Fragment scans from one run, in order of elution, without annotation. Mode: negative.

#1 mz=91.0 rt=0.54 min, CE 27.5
91.0: 100
71.0: 8
59.0: 5
89.0: 3

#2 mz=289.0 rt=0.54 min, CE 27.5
271.0: 100

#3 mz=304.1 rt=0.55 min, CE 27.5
286.1: 100
156.9: 55
146.0: 16
242.0: 12
285.2: 9
113.0: 6

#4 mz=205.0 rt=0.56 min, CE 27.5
125.0: 100
187.0: 71

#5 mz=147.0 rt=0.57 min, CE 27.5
129.0: 100
147.0: 9

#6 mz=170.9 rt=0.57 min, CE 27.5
78.8: 100
153.0: 4
127.1: 4
171.0: 4

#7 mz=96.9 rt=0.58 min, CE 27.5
97.0: 100
79.0: 1

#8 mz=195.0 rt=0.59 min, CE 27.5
176.9: 100
97.0: 3

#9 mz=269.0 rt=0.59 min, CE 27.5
171.0: 100

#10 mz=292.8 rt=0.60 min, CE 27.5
194.9: 100

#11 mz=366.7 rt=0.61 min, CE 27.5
269.0: 100

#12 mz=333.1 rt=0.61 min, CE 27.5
152.9: 100
241.1: 61
242.1: 4

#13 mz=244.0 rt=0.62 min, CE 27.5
146.0: 100
97.0: 34
199.6: 21
182.0: 21
181.4: 10

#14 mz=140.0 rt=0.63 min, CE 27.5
78.9: 100
139.9: 49

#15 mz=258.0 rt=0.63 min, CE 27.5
170.9: 100
239.0: 22
195.9: 8
153.0: 4
240.1: 3
168.1: 3

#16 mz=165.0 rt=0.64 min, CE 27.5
147.1: 100
129.0: 35
123.9: 10
146.1: 9
165.1: 9
75.0: 8
85.0: 4

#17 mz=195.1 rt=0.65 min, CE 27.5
128.9: 100
177.1: 36
159.0: 15
99.0: 5

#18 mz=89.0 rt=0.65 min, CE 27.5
89.1: 100
88.2: 21

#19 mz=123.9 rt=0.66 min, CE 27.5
123.9: 100

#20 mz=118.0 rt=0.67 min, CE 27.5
118.0: 100
74.0: 7
73.0: 1

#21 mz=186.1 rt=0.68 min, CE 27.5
167.1: 100
168.1: 46
124.0: 45
148.0: 42
147.0: 40
166.0: 33
91.9: 27
93.0: 21
123.0: 15
91.1: 14
121.9: 13
149.1: 13
117.0: 12
116.0: 12
153.7: 9
146.0: 9
155.1: 8
118.0: 7

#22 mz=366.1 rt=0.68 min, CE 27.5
178.9: 100
185.9: 31
185.0: 13
276.1: 7
348.2: 4
180.1: 4
161.0: 4
112.9: 4
306.1: 4
184.3: 3
142.9: 3
118.9: 3

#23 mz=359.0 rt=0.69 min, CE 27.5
179.0: 100
274.0: 73
275.0: 49
273.1: 48
315.0: 45
242.1: 44
220.8: 41
171.0: 35
269.1: 23
313.9: 20
289.0: 15
295.9: 14
341.1: 13
174.1: 13
173.1: 12
300.2: 10
174.8: 9
145.9: 9

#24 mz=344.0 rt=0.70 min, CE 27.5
164.1: 100

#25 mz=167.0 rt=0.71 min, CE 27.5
167.0: 100
123.9: 33

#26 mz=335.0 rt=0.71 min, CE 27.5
167.1: 100

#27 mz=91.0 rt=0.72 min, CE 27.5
91.1: 100
89.1: 4
71.0: 4
59.0: 2

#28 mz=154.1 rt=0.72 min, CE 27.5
154.0: 100
137.0: 22
136.0: 20
110.1: 3
109.1: 2
92.9: 1
108.1: 1
118.0: 1

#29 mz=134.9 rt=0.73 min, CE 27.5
90.9: 100

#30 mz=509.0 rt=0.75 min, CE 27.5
166.9: 100

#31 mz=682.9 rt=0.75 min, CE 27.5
340.9: 100
623.1: 12
502.9: 8
221.1: 5
323.1: 5
280.8: 5
604.7: 3
622.4: 3

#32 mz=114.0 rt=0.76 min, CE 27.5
114.1: 100

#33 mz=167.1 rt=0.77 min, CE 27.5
167.0: 100
123.9: 47
106.9: 6
124.9: 3
102.1: 2

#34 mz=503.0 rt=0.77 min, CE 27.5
425.0: 100
484.9: 62
280.9: 31
221.1: 21
262.9: 17
179.0: 13
484.3: 7
443.1: 4
467.0: 4

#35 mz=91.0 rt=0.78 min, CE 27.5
91.0: 100
70.9: 4
59.0: 3
89.0: 2

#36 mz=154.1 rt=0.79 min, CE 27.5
153.9: 100
136.0: 34
137.0: 29
109.0: 3
110.1: 2
93.0: 2
118.0: 1
107.9: 1

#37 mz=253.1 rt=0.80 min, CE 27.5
179.0: 100
161.1: 49
101.0: 48
143.0: 46
119.0: 42
113.0: 29
89.0: 27
150.9: 16
130.9: 15
91.0: 14
178.4: 8
148.9: 7
160.4: 7
87.0: 7
125.1: 4

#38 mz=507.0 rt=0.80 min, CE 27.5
253.0: 100

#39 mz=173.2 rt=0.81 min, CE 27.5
131.1: 100
173.0: 19
155.0: 4

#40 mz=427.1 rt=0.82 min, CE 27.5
173.2: 100
131.2: 3

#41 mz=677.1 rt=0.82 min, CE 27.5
503.1: 100
340.9: 37
424.9: 21
484.9: 7
280.9: 5
221.0: 4
443.0: 4
323.1: 4
383.2: 4

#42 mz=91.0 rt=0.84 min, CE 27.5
91.0: 100
71.0: 7
59.0: 6
89.0: 3

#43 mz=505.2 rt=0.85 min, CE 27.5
341.9: 100
340.9: 64
179.0: 34
324.1: 33
425.9: 26
323.1: 21
180.0: 14
161.0: 10
485.9: 10
221.0: 9
281.9: 6
443.8: 6
424.9: 5
162.0: 5
280.9: 5
222.2: 5
250.6: 4
343.1: 3

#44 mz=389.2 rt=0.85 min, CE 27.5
372.1: 100
165.0: 52
285.0: 36
328.0: 15

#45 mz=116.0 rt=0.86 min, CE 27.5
116.1: 100

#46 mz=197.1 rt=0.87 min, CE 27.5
153.9: 100
164.9: 35
134.1: 14
178.0: 8
155.0: 5
110.1: 3

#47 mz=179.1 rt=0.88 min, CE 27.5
178.9: 100
136.0: 42
161.0: 8
151.1: 5
142.9: 4
136.9: 3
150.0: 2
134.9: 2
88.9: 1

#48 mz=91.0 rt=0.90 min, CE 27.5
91.0: 100
71.0: 8
59.0: 7
89.0: 5

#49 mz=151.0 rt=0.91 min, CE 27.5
150.9: 100
108.0: 4

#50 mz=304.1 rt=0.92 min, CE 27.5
224.0: 100
151.0: 19
225.0: 8
222.1: 6
260.0: 4
149.1: 4
180.1: 3

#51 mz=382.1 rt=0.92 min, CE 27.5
205.9: 100
250.0: 30
266.1: 15
134.0: 13
207.0: 9
115.0: 5
364.2: 4
251.1: 3
231.9: 3

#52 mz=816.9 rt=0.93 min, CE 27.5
665.2: 100
503.1: 38
604.9: 20
587.2: 13
341.0: 13
545.3: 13
424.8: 6
323.0: 4
647.0: 3

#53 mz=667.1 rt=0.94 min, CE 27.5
504.0: 100
340.9: 57
503.1: 53
342.0: 46
605.9: 43
588.1: 23
546.3: 18
425.9: 14
424.9: 12
323.1: 12
605.0: 10
324.2: 9
505.0: 7
587.3: 7
221.1: 5
545.3: 4
383.0: 3

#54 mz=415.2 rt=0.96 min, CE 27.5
179.0: 100
253.0: 32
143.0: 19
161.0: 17
235.0: 17
221.0: 15
340.9: 7
280.9: 5
262.9: 5
130.9: 3

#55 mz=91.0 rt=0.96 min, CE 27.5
90.9: 100
71.0: 10
59.0: 6
88.9: 5

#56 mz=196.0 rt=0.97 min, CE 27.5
179.0: 100
152.0: 59
134.9: 35
78.9: 20
134.0: 7

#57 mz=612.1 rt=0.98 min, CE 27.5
196.0: 100
415.2: 41

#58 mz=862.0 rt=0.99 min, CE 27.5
665.0: 100
503.0: 18
587.1: 15
604.8: 12
545.2: 8
646.8: 8
763.2: 6
341.0: 5

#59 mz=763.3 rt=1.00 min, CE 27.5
346.1: 100
545.1: 43
665.3: 33
340.9: 29
503.0: 27
745.2: 26
383.2: 24
587.2: 22
323.2: 13
601.2: 10
666.3: 8
347.1: 6
443.5: 6
341.9: 5
746.5: 5
442.7: 5
604.7: 4
221.1: 4

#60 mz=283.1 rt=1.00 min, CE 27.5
151.0: 100
152.0: 4

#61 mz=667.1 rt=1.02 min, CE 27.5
503.0: 100
504.1: 74
340.9: 67
342.0: 33
383.1: 24
606.0: 19
485.2: 18
425.0: 17
588.0: 17
442.8: 14
426.0: 12
323.1: 11
605.0: 10
587.1: 9
546.3: 9
443.8: 8
648.1: 8
324.1: 8

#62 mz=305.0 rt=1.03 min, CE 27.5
110.9: 100

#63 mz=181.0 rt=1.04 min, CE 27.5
180.9: 100
138.0: 82
122.0: 6
136.9: 6
139.0: 4

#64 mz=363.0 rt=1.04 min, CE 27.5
181.0: 100

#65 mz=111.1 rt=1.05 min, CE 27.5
110.9: 100

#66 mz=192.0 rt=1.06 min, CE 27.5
148.1: 100

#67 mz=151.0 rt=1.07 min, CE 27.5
150.9: 100
50.1: 18
100.0: 18
136.0: 2
123.0: 1
107.1: 1
109.1: 1

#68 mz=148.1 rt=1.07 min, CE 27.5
147.9: 100
120.0: 3
119.0: 3
130.0: 1
128.9: 1

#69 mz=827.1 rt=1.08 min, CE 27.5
323.1: 100
664.9: 71
587.0: 39
502.9: 35
749.2: 23
707.3: 23
545.3: 19
604.9: 11
767.0: 11
443.0: 4

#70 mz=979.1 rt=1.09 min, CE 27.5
827.0: 100
665.1: 22
323.1: 8
766.9: 7
707.2: 6
749.2: 5
503.0: 5
587.0: 3

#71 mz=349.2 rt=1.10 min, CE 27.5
259.0: 100
187.1: 68
145.0: 4
331.1: 3

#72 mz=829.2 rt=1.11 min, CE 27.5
665.0: 100
666.1: 52
503.1: 40
323.0: 26
504.1: 25
605.0: 22
586.9: 20
341.0: 16
767.1: 13
605.9: 13
707.2: 12
750.2: 11
749.1: 11
546.3: 11
545.2: 10
588.1: 9
768.0: 8
324.2: 7

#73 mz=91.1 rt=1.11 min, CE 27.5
90.9: 100
71.0: 11
59.0: 7
88.9: 5

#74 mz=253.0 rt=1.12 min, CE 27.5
120.9: 100

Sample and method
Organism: Rattus norvegicus
Acquired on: Thermo Q Exactive Orbitrap
Sample: method: negative mode, reversed phase C18-PFP; material: brain tissue; chromatography: Reversed phase; ACE Excel 2 C18-PFP (100 x 2.1mm, 2um)
Data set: Cocaine administration and withdrawal
